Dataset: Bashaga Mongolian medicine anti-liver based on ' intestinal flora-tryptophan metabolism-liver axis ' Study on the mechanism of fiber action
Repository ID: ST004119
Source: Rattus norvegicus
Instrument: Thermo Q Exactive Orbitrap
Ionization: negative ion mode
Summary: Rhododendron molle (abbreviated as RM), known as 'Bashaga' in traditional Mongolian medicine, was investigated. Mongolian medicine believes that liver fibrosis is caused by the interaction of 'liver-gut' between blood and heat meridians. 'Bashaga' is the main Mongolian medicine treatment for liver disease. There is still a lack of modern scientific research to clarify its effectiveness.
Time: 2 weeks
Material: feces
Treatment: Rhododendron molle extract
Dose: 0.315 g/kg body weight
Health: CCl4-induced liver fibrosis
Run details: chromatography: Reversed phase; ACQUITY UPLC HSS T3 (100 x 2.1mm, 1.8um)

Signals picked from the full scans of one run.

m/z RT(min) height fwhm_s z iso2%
207.9304 7.59 4.2e4 83 - -
320.8860 7.59 4.1e4 33 - -
507.3143 7.59 3.9e4 30 - -
211.9205 7.59 3.9e4 20 - -
479.2833 7.59 3.3e4 17 - -
535.2729 7.63 3.7e5 13 1 -
471.3467 7.63 1.8e5 9 - -
340.2029 7.63 1.8e5 48 - -
503.3376 7.63 1.3e5 13 - -
576.3316 7.63 8.4e4 15 - -
653.3722 7.63 8.1e4 11 - -
341.2693 7.63 6.7e4 11 - -
178.9148 7.63 6.5e4 57 - -
561.2512 7.63 3.4e4 9 - -
449.1630 7.66 2.8e5 6 - -
277.1441 7.66 2.3e5 9 - -
371.2197 7.66 1.7e5 9 - -
193.9098 7.66 1.5e5 44 - -
474.1023 7.66 1.3e5 9 - -
412.2334 7.66 1.3e5 9 - -
469.2952 7.66 1.2e5 9 - -
291.1598 7.66 1.2e5 9 - -
361.2382 7.66 9.9e4 15 - -
529.3150 7.66 9.5e4 11 - -
453.1384 7.66 8.1e4 15 - -
373.2048 7.66 7.1e4 9 - -
405.2640 7.66 6.3e4 15 - -
524.0435 7.66 5.5e4 15 - -
509.3290 7.66 5.3e4 33 - -
341.1952 7.66 4.1e4 41 - -
111.0186 7.66 4.0e4 50 - -
497.3477 7.66 4.0e4 11 - -
359.2234 7.66 3.8e4 35 - -
207.1018 7.66 3.6e4 24 - -
505.2987 7.66 3.6e4 22 - -
197.9094 7.66 3.5e4 24 - -
598.2275 7.70 5.4e5 9 1 60
186.8966 7.70 4.3e5 46 - -
477.3580 7.70 4.3e5 11 1 -
333.2044 7.70 3.7e5 9 - -
699.3798 7.70 3.2e5 17 1 -
520.2650 7.70 3.1e5 9 - -
552.2023 7.70 2.7e5 9 - -
638.1980 7.70 2.4e5 9 - -
180.9179 7.70 2.4e5 46 - -
209.9482 7.70 2.4e5 57 - -
240.9015 7.70 2.3e5 68 - -
491.3374 7.70 2.1e5 15 1 -
201.8012 7.70 1.8e5 78 - -
537.2551 7.70 1.7e5 9 - -
212.8838 7.70 1.7e5 48 - -
213.8824 7.70 1.6e5 52 - -
411.1472 7.70 1.5e5 9 - -
188.8937 7.70 1.4e5 46 - -
225.9259 7.70 1.4e5 26 - -
449.2906 7.70 1.1e5 15 - -
502.2939 7.70 1.1e5 7 - -
193.8146 7.70 1.0e5 44 - -
525.2879 7.70 8.7e4 11 - -
104.9266 7.70 8.7e4 63 - -
159.8775 7.70 7.2e4 37 - -
146.9599 7.70 7.2e4 46 - -
503.2991 7.70 6.0e4 15 - -
144.9420 7.70 5.9e4 65 - -
199.8859 7.70 5.9e4 48 - -
159.8857 7.70 5.0e4 94 - -
224.8027 7.70 4.6e4 39 - -
211.9457 7.70 4.4e4 20 - -
423.2962 7.70 3.6e4 13 - -
624.4551 7.70 3.6e4 20 - -
198.9034 7.70 3.2e4 41 - -
521.2934 7.74 3.5e5 13 1 -
725.3953 7.74 3.4e5 9 1 -
564.3322 7.74 3.0e5 9 1 -
207.9178 7.74 2.9e5 113 - -
573.3788 7.74 2.7e5 9 1 -
587.3221 7.74 2.4e5 9 1 -
255.8217 7.74 1.9e5 100 - -
418.2958 7.74 1.6e5 9 - -
384.3115 7.74 1.6e5 7 - -
475.3059 7.74 1.5e5 11 - -
625.2460 7.74 1.5e5 11 - -
481.2622 7.74 1.3e5 11 - -
120.8975 7.74 1.0e5 43 - -
403.2848 7.74 1.0e5 9 - -
136.9085 7.74 6.1e4 59 - -
716.3691 7.74 5.4e4 15 - -
257.2118 7.74 5.4e4 15 - -
389.2362 7.74 5.0e4 11 - -
373.2380 7.74 5.0e4 15 - -
652.2649 7.74 4.8e4 9 - -
535.3634 7.74 4.7e4 26 - -
196.9056 7.74 4.6e4 33 - -
495.3147 7.74 4.1e4 28 - -
317.2124 7.74 3.8e4 22 - -
577.3358 7.74 3.3e4 15 - -
279.2326 7.77 3.9e5 11 - -
323.2224 7.77 3.0e5 11 1 -
241.1803 7.77 8.7e4 11 - -
431.3163 7.77 8.5e4 20 - -
259.8159 7.77 6.5e4 70 - -
481.2980 7.77 5.6e4 17 - -
524.3667 7.77 4.1e4 33 - -
705.4328 7.77 3.7e4 28 - -
339.2148 7.81 4.0e5 9 1 -
537.3248 7.81 3.9e5 13 1 -
434.0657 7.81 3.0e5 9 - -
432.0688 7.81 2.9e5 11 - -
406.1210 7.81 1.9e5 11 - -
439.1396 7.81 1.7e5 9 - -
517.0823 7.81 1.6e5 11 - -
414.1345 7.81 1.5e5 9 - -
493.3165 7.81 1.4e5 11 - -
354.1500 7.81 1.3e5 17 - -
416.1501 7.81 1.3e5 11 - -
390.1267 7.81 1.2e5 17 - -
178.8329 7.81 1.2e5 83 - -
534.0724 7.81 1.1e5 9 - -
551.0628 7.81 1.1e5 9 - -
445.3320 7.81 1.0e5 17 - -
388.1426 7.81 1.0e5 11 - -
569.4048 7.81 8.8e4 9 - -
433.1399 7.81 8.1e4 17 - -
471.0775 7.81 8.1e4 15 - -
412.1551 7.81 7.7e4 9 - -
463.3791 7.81 7.3e4 20 - -
400.0863 7.81 7.2e4 17 - -
419.1581 7.81 7.1e4 9 - -
407.2019 7.81 7.0e4 11 - -
361.1234 7.81 6.7e4 13 - -
369.1569 7.81 6.7e4 13 - -
425.1080 7.81 6.1e4 15 - -
394.0966 7.81 6.0e4 11 - -
392.1241 7.81 5.5e4 15 - -
299.2587 7.81 5.3e4 48 - -
581.3288 7.81 4.7e4 9 - -
351.2539 7.81 4.5e4 26 - -
196.8105 7.81 4.3e4 17 - -
558.3195 7.81 4.1e4 11 - -
519.0827 7.81 3.8e4 15 - -
217.8770 7.81 3.2e4 26 - -
511.2725 7.81 3.1e4 15 - -
102.9474 7.84 2.6e5 113 - -
478.2933 7.84 2.6e5 9 1 -
423.1114 7.84 2.0e5 11 - -
456.1298 7.84 1.1e5 11 - -
436.0654 7.84 8.9e4 11 - -
608.3167 7.84 4.9e4 9 - -
473.2900 7.84 4.8e4 15 - -
155.8959 7.84 4.4e4 46 - -
225.1490 7.84 4.3e4 63 - -
143.9377 7.84 4.3e4 26 - -
401.0878 7.84 4.2e4 17 - -
507.0535 7.84 3.8e4 13 - -
180.8301 7.88 3.8e4 46 - -
222.9128 7.88 3.4e4 46 - -
462.3216 7.92 5.4e5 7 - -
315.2539 7.92 1.9e5 13 1 -
291.1963 7.92 1.9e5 9 - -
580.3272 7.92 1.3e5 20 - -
246.8946 7.92 6.3e4 57 - -
505.3163 7.92 6.1e4 20 - -
229.9154 7.92 4.5e4 74 - -
247.8984 7.92 4.1e4 63 - -
499.2731 7.95 3.4e5 13 1 -
523.3118 7.95 2.3e5 11 1 -
507.3319 7.95 2.1e5 18 1 -
418.2957 7.95 1.8e5 9 - -
384.3116 7.95 1.5e5 9 - -
307.8557 7.95 1.3e5 61 - -
361.2593 7.95 1.0e5 11 - -
251.8454 7.95 6.4e4 41 - -
659.5092 7.95 6.1e4 11 1 -
495.2781 7.95 5.6e4 63 - -
259.8772 7.95 5.4e4 33 - -
537.3429 7.95 4.1e4 46 - -
327.1996 7.95 4.0e4 9 - -
623.3249 7.99 2.4e5 11 1 -
336.8584 7.99 1.7e5 63 - -
517.3145 7.99 1.7e5 11 - -
549.2517 7.99 1.4e5 7 - -
512.3225 7.99 1.4e5 11 - -
548.3412 7.99 1.3e5 9 - -
499.3093 7.99 1.3e5 22 1 -
180.8986 7.99 8.4e4 68 - -
534.3041 7.99 7.8e4 7 - -
303.1995 7.99 7.5e4 9 - -
535.3088 7.99 6.5e4 13 - -
188.9322 7.99 6.0e4 68 - -
472.8330 7.99 4.5e4 54 - -
252.9158 7.99 4.2e4 20 - -
478.3247 7.99 3.5e4 35 - -
196.9256 7.99 3.2e4 44 - -
566.3456 8.03 1.5e5 9 - -
453.3006 8.03 1.2e5 11 - -
557.4412 8.03 1.2e5 9 - -
420.0924 8.03 9.9e4 7 - -
226.8233 8.03 9.5e4 68 - -
321.2102 8.03 8.4e4 37 - -
508.3550 8.03 6.9e4 44 - -
